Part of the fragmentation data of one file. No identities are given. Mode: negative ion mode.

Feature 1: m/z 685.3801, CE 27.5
685.380  1000, 150.068  498, 179.107  249, 523.327  166, 164.083  99, 163.076  94, 191.055  60, 505.317  48, 393.264  44, 493.316  38, 313.202  37, 477.322  35, 59.012  32, 71.012  31, 73.028  31, 320.199  28, 149.060  25, 151.071  23, 522.318  23, 343.211  22, 364.226  20, 173.045  19, 201.113  19, 93.033  18, 101.023  18, 157.086  17, 162.067  17, 177.092  17

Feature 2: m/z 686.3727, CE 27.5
686.372  1000, 642.346  852, 130.086  770, 300.131  315, 612.336  238, 284.234  235, 185.165  201, 127.050  173, 184.072  147, 73.039  135, 166.062  135, 180.077  130, 656.364  125, 201.099  116, 191.055  112, 643.350  109, 385.245  105, 341.255  84, 115.050  79, 130.061  70, 98.024  65, 126.055  65, 282.121  65, 126.019  60, 137.071  57, 258.121  57, 229.155  56, 229.094  54

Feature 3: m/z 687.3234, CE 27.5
687.320  1000, 209.118  893, 197.118  712, 225.113  463, 169.122  340, 207.102  145, 191.055  121, 59.012  119, 227.128  118, 71.012  107, 120.995  104, 171.102  97, 163.112  88, 253.092  79, 101.023  74, 83.049  73, 89.023  65, 181.123  65, 223.097  56, 210.120  50, 179.107  44, 113.023  43, 366.235  43, 85.028  42, 165.127  42, 69.033  39, 367.237  39, 150.068  36

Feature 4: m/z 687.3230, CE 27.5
687.322  1000, 209.118  767, 197.118  522, 179.107  94, 59.013  80, 71.012  78, 83.049  71, 69.033  58, 101.023  57, 163.112  55, 227.128  53, 161.096  48, 253.093  47, 191.055  41, 241.108  40, 125.096  38, 171.102  38, 89.023  32, 225.113  32, 151.112  31, 210.121  30, 85.028  28, 113.023  28, 165.128  27, 198.120  27, 207.102  25, 81.033  24, 669.311  22

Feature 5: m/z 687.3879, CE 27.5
687.398  1000, 209.117  687, 171.102  344, 71.013  276, 223.098  207, 59.013  143, 191.055  133, 225.113  127, 197.117  115, 227.128  103, 207.101  95, 669.312  83, 205.086  81, 101.023  80, 96.959  78, 253.092  64, 111.044  62, 89.023  56, 163.112  56, 83.049  52, 210.122  50, 179.107  47, 201.112  46, 185.117  43, 459.187  43, 73.028  42, 93.033  41, 68.997  40

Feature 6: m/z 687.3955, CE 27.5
687.396  1000, 150.068  473, 525.342  328, 179.107  254, 191.055  159, 164.083  106, 479.337  99, 163.076  87, 345.228  62, 464.316  60, 59.013  50, 149.060  49, 526.344  49, 71.012  46, 85.028  37, 138.019  36, 209.118  35, 507.332  31, 101.023  30, 173.044  29, 178.099  27, 506.324  27, 524.335  27, 93.033  26, 87.007  21, 89.023  21, 96.959  20, 123.080  19

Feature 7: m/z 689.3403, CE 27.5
209.118  1000, 71.012  451, 171.101  367, 225.112  270, 307.191  233, 201.112  211, 381.114  195, 163.112  165, 191.055  149, 207.102  149, 227.129  142, 59.012  129, 289.180  125, 78.958  114, 689.337  112, 96.959  111, 101.023  95, 253.092  73, 61.987  72, 345.139  66, 181.122  64, 397.133  64, 362.716  62, 215.128  59, 85.028  56, 590.701  55, 210.121  54, 83.049  53

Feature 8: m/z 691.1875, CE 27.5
691.187  1000, 178.998  533, 151.003  424, 152.011  352, 215.071  341, 379.082  233, 353.066  193, 397.093  152, 107.013  144, 124.016  120, 125.023  95, 191.055  87, 361.072  84, 169.013  78, 63.023  65, 65.002  59, 189.054  58, 243.066  58, 300.026  57, 83.012  55, 378.077  45, 200.048  44, 333.076  42, 241.050  38, 311.019  35, 216.077  34, 299.019  34, 153.017  32

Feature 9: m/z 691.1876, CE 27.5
691.187  1000, 178.998  559, 151.003  476, 152.010  420, 215.071  406, 124.016  158, 107.013  147, 379.082  136, 397.093  131, 169.013  92, 125.024  90, 189.055  82, 300.028  71, 65.002  70, 83.012  67, 191.055  66, 63.023  61, 353.066  58, 96.959  56, 241.050  52, 243.065  52, 200.047  41, 271.026  37, 299.018  35, 335.126  35, 216.076  33, 242.057  32, 271.061  32

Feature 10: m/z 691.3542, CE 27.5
659.328  1000, 169.122  884, 209.118  628, 191.055  188, 151.112  186, 660.331  151, 213.113  148, 71.013  79, 59.013  77, 691.358  75, 227.128  54, 449.204  54, 101.023  53, 97.065  49, 83.049  47, 253.092  46, 93.033  40, 170.126  37, 163.112  36, 89.023  33, 210.121  32, 641.317  32, 85.028  28, 173.044  28, 325.202  26, 87.007  25, 113.024  23, 165.127  21

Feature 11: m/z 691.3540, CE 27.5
209.118  1000, 201.112  217, 299.019  154, 300.027  138, 227.129  129, 191.055  126, 253.092  81, 271.024  72, 210.121  59, 594.120  56, 83.049  43, 59.012  34, 71.012  33, 255.030  33, 163.112  32, 101.023  29, 243.029  25, 93.033  23, 301.031  22, 173.045  21, 85.028  20, 89.023  20, 171.101  20

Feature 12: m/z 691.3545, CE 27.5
293.212  1000, 415.145  234, 397.135  207, 59.012  165, 71.012  148, 89.023  108, 101.023  97, 191.055  89, 294.215  82, 195.138  70, 223.133  52, 113.023  48, 235.082  36, 87.007  35, 275.201  35, 85.028  33, 125.023  33, 119.034  32, 179.055  30, 93.033  24, 143.034  21, 161.045  20

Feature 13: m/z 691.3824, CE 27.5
209.118  1000, 455.168  933, 691.381  630, 152.995  589, 78.958  428, 253.217  235, 227.128  118, 456.171  90, 171.006  85, 83.049  80, 163.112  79, 210.121  75, 227.032  63, 363.120  62, 437.156  55, 165.128  44, 96.969  43, 59.012  39, 255.235  23, 125.060  20, 191.107  20, 225.112  20, 279.233  20

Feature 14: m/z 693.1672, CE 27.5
191.055  1000, 93.033  345, 133.028  332, 351.072  293, 173.045  213, 135.044  208, 621.145  104, 353.087  91, 459.092  91, 87.007  82, 215.055  81, 177.019  73, 85.028  69, 111.044  63, 285.040  63, 179.034  48, 295.060  46, 67.018  44, 109.028  43, 105.033  40, 71.012  38, 339.049  38, 161.024  33, 192.059  33, 501.104  28, 487.125  23, 127.039  22, 267.066  22

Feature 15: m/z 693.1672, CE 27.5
191.055  1000, 351.072  823, 135.044  557, 133.028  515, 93.033  343, 215.055  252, 173.045  247, 177.018  176, 109.028  92, 87.007  87, 85.028  75, 179.034  73, 353.087  73, 111.044  67, 352.076  59, 105.033  57, 295.061  57, 67.018  42, 487.125  36, 71.012  34, 123.044  34, 307.083  33, 459.093  31, 621.148  30, 192.059  29, 107.049  28, 457.113  26, 151.039  25

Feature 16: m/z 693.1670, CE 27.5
191.055  1000, 351.072  864, 133.028  565, 135.044  564, 93.033  411, 173.045  265, 215.055  245, 177.018  175, 87.007  107, 85.028  95, 109.028  94, 621.145  86, 111.044  84, 179.034  69, 352.075  69, 105.033  65, 353.087  63, 67.018  51, 295.060  50, 71.012  48, 459.093  47, 285.040  36, 457.113  36, 192.059  34, 487.125  32, 123.044  31, 307.082  31, 127.039  28

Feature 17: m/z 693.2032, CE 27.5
191.055  1000, 93.033  560, 693.203  365, 173.045  255, 513.140  206, 133.029  183, 351.072  181, 135.044  175, 160.016  159, 501.140  124, 87.007  94, 177.018  91, 85.028  87, 179.034  79, 339.087  79, 67.018  77, 111.044  72, 161.024  68, 193.050  66, 71.012  62, 215.056  59, 132.021  51, 381.097  50, 59.013  43, 367.103  40, 321.076  39, 192.059  34, 109.028  33

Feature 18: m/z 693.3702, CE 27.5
295.228  1000, 397.135  196, 415.146  193, 191.055  142, 59.013  139, 195.138  125, 71.012  122, 277.217  116, 89.023  86, 101.023  81, 296.231  73, 93.033  58, 173.045  53, 85.028  44, 449.145  43, 113.023  41, 87.008  33, 125.023  27, 235.082  27, 96.959  26, 119.034  25, 143.034  20, 179.055  20

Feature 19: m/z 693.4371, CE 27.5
59.012  1000, 343.227  304, 325.217  271, 61.987  48, 231.138  42, 281.191  33, 78.958  30, 83.049  29, 344.229  25, 342.219  24, 57.033  23, 292.182  23, 409.273  20

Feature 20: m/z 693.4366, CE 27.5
59.012  1000, 325.217  455, 343.227  412, 78.958  73, 281.191  63, 342.219  54, 307.206  45, 150.067  40, 152.995  38, 326.220  36, 83.049  32, 231.139  32, 344.230  32, 57.033  31, 241.159  30, 93.033  29, 191.055  29, 123.080  28, 61.987  25, 292.183  25, 107.049  24, 96.959  22

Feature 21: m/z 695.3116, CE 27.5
59.012  1000, 695.306  426, 78.958  135, 80.964  50

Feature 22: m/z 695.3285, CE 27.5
155.034  1000, 123.044  635, 101.023  347, 95.013  331, 307.191  218, 325.201  186, 695.321  161, 68.997  147, 289.181  139, 225.076  137, 191.055  103, 59.012  100, 96.959  98, 331.191  83, 223.061  81, 149.023  79, 71.012  70, 291.196  65, 201.112  61, 116.928  58, 93.033  57, 69.033  48, 121.028  44, 309.207  43, 199.133  42, 156.037  35, 89.023  34, 209.118  33

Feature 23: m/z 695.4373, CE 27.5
635.416  1000, 59.012  793, 101.023  438, 71.012  375, 161.045  270, 85.028  212, 73.028  149, 113.023  149, 636.419  142, 83.013  86, 99.008  61, 89.023  53, 55.018  49, 473.363  44, 116.928  43, 159.029  38, 97.065  36, 57.033  33, 95.013  31, 517.353  31, 143.034  22

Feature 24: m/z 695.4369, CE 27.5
59.012  1000, 191.055  139, 635.416  103, 71.012  99, 161.045  93, 101.023  80, 85.028  58, 679.406  55, 695.440  48, 113.023  42, 93.033  30, 73.028  23, 96.959  23, 173.045  23, 636.419  21

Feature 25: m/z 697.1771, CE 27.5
59.012  1000, 191.056  24, 121.028  22

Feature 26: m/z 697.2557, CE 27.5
155.034  1000, 465.161  372, 95.013  367, 123.044  264, 101.023  250, 68.997  169, 59.013  146, 433.174  90, 535.203  86, 89.023  84, 71.012  82, 119.034  35, 156.037  35, 466.163  35, 113.023  31, 697.257  24, 85.028  23, 67.017  20

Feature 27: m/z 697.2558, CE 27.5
155.034  1000, 465.161  409, 101.023  397, 95.013  353, 123.044  340, 68.997  250, 59.012  175, 433.172  144, 535.203  140, 71.012  133, 89.023  128, 119.034  57, 113.023  39, 156.037  35, 85.028  31, 466.164  31, 485.166  31, 697.258  29, 179.055  25

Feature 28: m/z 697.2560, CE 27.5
155.034  1000, 465.161  391, 101.023  343, 123.044  341, 95.013  280, 68.997  177, 59.012  169, 89.023  117, 433.173  112, 71.012  100, 535.203  99, 119.034  44, 191.056  43, 113.023  38, 697.255  38, 156.038  32, 466.164  31, 85.028  26

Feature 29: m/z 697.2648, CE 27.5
697.264  1000, 491.244  714, 190.998  566, 201.112  386, 277.217  284, 191.034  271, 176.011  241, 163.003  211, 61.987  196, 59.012  154, 317.212  138, 621.247  126, 78.957  90, 177.019  76, 492.248  76, 389.138  74, 682.241  71, 191.054  68, 311.224  64, 192.005  56, 101.023  55, 253.092  51, 71.012  49, 253.218  47, 161.025  45, 235.083  44, 294.016  43, 89.023  40

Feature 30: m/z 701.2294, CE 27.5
327.108  1000, 147.044  627, 191.055  339, 59.012  197, 371.098  174, 71.013  136, 89.023  99, 101.023  99, 165.055  92, 328.111  89, 135.044  87, 539.215  72, 113.023  69, 491.193  55, 93.033  48, 119.034  48, 85.029  47, 179.034  34, 149.023  33, 72.992  31, 150.031  26, 153.019  26, 137.023  24, 173.044  24, 148.047  22

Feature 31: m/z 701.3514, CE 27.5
397.134  1000, 267.232  587, 701.349  571, 165.055  388, 71.012  315, 415.145  312, 101.023  291, 59.012  263, 78.958  260, 150.031  239, 190.998  239, 505.221  230, 191.056  218, 89.023  209, 96.959  156, 61.987  152, 195.065  149, 171.102  141, 463.660  126, 248.788  124, 235.081  119, 95.049  111, 307.262  109

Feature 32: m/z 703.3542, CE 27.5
209.118  1000, 207.102  632, 225.113  281, 109.065  216, 671.328  204, 163.112  181, 227.128  160, 635.306  136, 59.012  127, 653.316  126, 461.203  109, 253.093  101, 71.012  82, 83.049  76, 101.023  66, 97.028  64, 417.228  61, 210.121  53, 191.056  50, 399.216  49, 89.023  48, 135.081  48, 235.082  42, 96.959  36, 81.033  35, 208.106  32, 61.987  31, 85.028  28

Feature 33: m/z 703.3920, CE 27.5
147.044  1000, 165.055  856, 207.066  503, 59.012  408, 209.118  101, 119.049  56, 191.055  56, 72.992  50, 166.058  38, 397.133  37, 148.047  30, 89.023  27, 71.012  24, 208.069  21, 101.023  20

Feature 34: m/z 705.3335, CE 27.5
197.118  1000, 687.323  685, 209.118  590, 705.331  489, 201.113  455, 191.055  279, 661.308  239, 71.012  170, 59.012  160, 101.023  106, 688.325  104, 89.023  96, 179.107  93, 87.008  87, 125.096  86, 85.028  80, 69.033  78, 225.113  72, 253.092  71, 93.033  66, 171.102  65, 241.108  59, 96.959  58, 207.102  54, 151.111  51, 113.023  48, 173.044  47, 198.121  46

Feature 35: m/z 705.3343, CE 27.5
705.333  1000, 197.118  972, 201.113  779, 191.055  712, 209.118  688, 169.122  479, 687.324  453, 71.012  231, 96.959  231, 101.023  214, 59.013  201, 171.102  147, 93.033  142, 89.023  135, 85.028  119, 253.093  119, 173.045  104, 87.007  82, 227.128  81, 225.112  73, 125.096  68, 688.326  67, 83.049  65, 113.023  64, 207.101  64, 73.028  63, 155.034  63, 661.306  63

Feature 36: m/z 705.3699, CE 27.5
209.118  1000, 59.012  300, 191.055  218, 71.012  203, 227.128  171, 627.374  134, 89.023  114, 169.122  103, 225.113  92, 83.049  91, 101.023  86, 171.102  86, 253.092  77, 85.028  67, 207.102  64, 673.308  61, 601.397  59, 113.023  57, 163.112  52, 210.120  52, 87.008  51, 127.039  50, 201.112  48, 687.415  46, 197.117  45, 93.033  42, 129.055  32, 111.044  30

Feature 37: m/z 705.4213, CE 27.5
277.217  1000, 59.012  341, 291.233  299, 71.013  133, 319.227  119, 89.023  83, 205.123  73, 101.023  68, 278.221  63, 385.186  57, 73.028  56, 113.023  51, 367.177  46, 153.091  44, 78.958  43, 152.995  43, 161.044  39, 273.222  32, 85.028  26, 223.133  26, 301.217  25, 119.034  23

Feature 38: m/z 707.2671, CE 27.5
138.055  1000, 136.076  916, 257.129  373, 184.061  210, 122.060  194, 319.130  142, 137.060  139, 124.039  121, 123.031  118, 121.052  113, 182.045  113, 112.039  103, 120.044  84, 191.056  67, 275.140  66, 301.119  64, 59.012  56, 140.070  37, 183.053  32, 258.112  31, 71.013  27, 139.058  27, 150.055  26, 69.914  24, 137.079  23, 134.060  21

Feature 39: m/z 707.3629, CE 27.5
59.012  1000, 155.034  191, 277.217  160, 291.233  155, 101.023  129, 123.044  122, 95.013  69, 68.997  58, 71.013  43, 152.995  43, 319.228  40, 453.150  40, 689.364  34, 78.958  30, 225.113  29, 73.028  28, 225.077  28, 207.103  20

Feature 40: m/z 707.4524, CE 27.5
59.012  1000

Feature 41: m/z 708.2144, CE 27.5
223.061  1000, 208.037  353, 149.023  238, 164.047  231, 385.114  206, 193.013  135, 179.070  84, 152.010  55, 224.064  52, 163.039  48, 121.028  32, 160.040  31, 169.050  26, 116.049  25, 135.044  24, 191.055  23

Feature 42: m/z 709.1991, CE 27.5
191.055  1000, 133.028  324, 709.197  197, 135.044  175, 351.072  149, 93.033  145, 85.028  128, 195.066  113, 517.135  111, 177.018  103, 179.034  99, 173.045  85, 180.042  80, 161.023  69, 87.008  51, 215.055  46, 162.032  43, 105.033  39, 59.012  38, 71.012  33, 192.058  33, 547.144  33, 193.050  32, 109.028  30, 178.026  30, 111.044  29, 127.039  29, 321.156  29

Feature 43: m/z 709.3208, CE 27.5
209.118  1000, 227.128  272, 709.317  153, 191.055  107, 253.093  70, 210.121  47, 445.208  45, 59.013  28, 93.034  27, 235.081  27, 71.012  26, 85.028  25, 101.023  21, 293.212  21

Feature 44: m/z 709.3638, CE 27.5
311.222  1000, 415.145  258, 59.012  209, 191.055  209, 397.134  206, 71.012  143, 89.023  141, 101.023  123, 211.133  96, 293.212  96, 312.227  64, 171.102  55, 85.028  54, 61.987  52, 209.118  44, 113.023  43, 119.034  43, 93.033  41, 96.959  40, 197.117  40, 87.007  33, 161.045  33, 173.044  32, 179.055  30, 125.023  29, 97.028  28, 235.082  28, 73.028  25

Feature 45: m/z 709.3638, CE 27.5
311.222  1000, 415.145  258, 59.012  209, 191.055  209, 397.134  206, 71.012  143, 89.023  141, 101.023  123, 211.133  96, 293.212  96, 312.227  64, 171.102  55, 85.028  54, 61.987  52, 209.118  44, 113.023  43, 119.034  43, 93.033  41, 96.959  40, 197.117  40, 87.007  33, 161.045  33, 173.044  32, 179.055  30, 125.023  29, 97.028  28, 235.082  28, 73.028  25

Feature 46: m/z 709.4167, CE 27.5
487.343  1000, 59.012  231, 97.065  155, 488.346  144, 191.055  93, 441.337  50, 677.340  33, 171.102  31, 209.118  30

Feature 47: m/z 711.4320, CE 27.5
59.012  1000, 89.023  616, 71.012  516, 101.023  344, 179.055  336, 119.034  282, 651.411  245, 633.400  242, 113.023  223, 161.045  134, 85.028  127, 191.055  100, 603.388  67, 143.034  61, 621.396  47, 73.028  45, 634.405  44, 87.007  43, 95.013  42, 652.412  42, 72.992  40, 83.013  40, 131.034  30, 149.045  27, 58.005  25, 173.045  25, 93.033  23, 99.008  22

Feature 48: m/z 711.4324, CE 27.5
59.013  1000, 711.434  157, 71.013  156, 161.045  141, 101.023  138, 633.401  131, 85.028  78, 677.390  73, 191.055  65, 113.023  63, 73.028  53, 603.391  40, 83.013  27, 99.007  26, 96.959  24, 634.402  23, 678.392  20

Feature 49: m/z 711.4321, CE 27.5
59.012  1000, 71.012  306, 651.410  261, 161.045  242, 101.023  234, 89.023  156, 633.399  143, 113.023  126, 85.028  122, 73.028  85, 119.034  59, 695.399  59, 677.389  57, 191.055  44, 711.432  42, 652.416  40, 179.056  39, 99.008  36, 83.013  31, 159.029  29, 95.012  25, 143.034  21, 634.405  21

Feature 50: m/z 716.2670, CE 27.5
684.240  1000, 281.093  877, 608.225  866, 59.012  610, 134.060  516, 293.093  512, 716.268  450, 640.251  363, 71.013  339, 89.023  328, 266.069  238, 101.023  228, 237.103  185, 652.214  185, 313.119  167, 685.244  130, 152.071  117, 191.055  115, 113.023  112, 119.034  111, 609.226  109, 190.050  93, 85.028  92, 253.098  92, 278.070  78, 282.097  78, 265.063  75, 477.190  72

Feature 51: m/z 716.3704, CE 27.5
61.987  1000

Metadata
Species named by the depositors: Hydrangea macrophylla
MS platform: Q Exactive
Data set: Reference metabolome of Hydrangea macrophylla, several tissues, redundant spectra removed
